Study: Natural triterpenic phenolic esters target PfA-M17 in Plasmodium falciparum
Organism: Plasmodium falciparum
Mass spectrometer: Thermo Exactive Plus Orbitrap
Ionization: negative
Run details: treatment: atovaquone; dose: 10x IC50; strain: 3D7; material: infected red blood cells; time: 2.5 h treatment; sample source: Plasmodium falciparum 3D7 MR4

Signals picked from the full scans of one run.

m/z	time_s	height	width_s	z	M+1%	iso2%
580.467	1214	6.5e5	4	-	-	-
515.332	1214	6.4e5	8	-	-	-
447.321	1214	6.2e5	7	-	-	-
491.288	1214	4.1e5	10	-	-	-
497.394	1214	4.1e5	12	-	-	-
348.253	1214	4.0e5	5	-	-	-
302.188	1214	2.4e6	6	1	20	34
473.277	1214	1.5e6	7	-	-	-
310.238	1214	1.0e6	7	-	-	-
493.363	1214	8.5e5	8	1	29	-
497.321	1214	8.1e5	6	-	-	-
470.394	1214	6.9e5	8	-	-	-
360.274	1214	5.1e5	7	-	-	-
384.285	1214	3.9e5	14	-	-	-
345.230	1215	2.3e6	4	1	18	33
393.347	1215	9.8e5	7	-	-	-
444.306	1215	6.5e5	8	-	-	-
413.373	1215	6.0e5	6	-	-	-
362.253	1215	5.8e5	6	-	-	-
475.274	1215	5.2e5	6	-	-	-
593.524	1215	4.8e5	4	-	-	-
415.352	1215	4.7e5	8	-	-	-
307.238	1215	4.3e5	21	-	-	-
566.451	1215	3.8e5	4	-	-	-
350.232	1215	3.5e6	11	1	22	-
346.201	1215	2.3e6	5	1	22	-
410.253	1215	1.2e6	6	-	-	-
429.323	1215	4.9e5	6	-	-	-
459.367	1215	4.7e5	6	-	-	-
481.399	1215	4.7e5	7	-	-	-
550.482	1215	4.0e5	4	-	-	-
463.316	1216	4.2e6	5	1	27	-
371.254	1216	3.2e6	7	-	-	-
387.285	1216	2.2e6	7	1	22	-
437.300	1216	1.7e6	51	1	28	-
469.326	1216	1.4e6	13	1	32	-
439.272	1216	1.1e6	4	-	-	-
267.207	1216	9.4e5	8	-	-	-
272.222	1216	8.6e5	5	-	-	-
403.295	1216	8.0e5	6	-	-	-
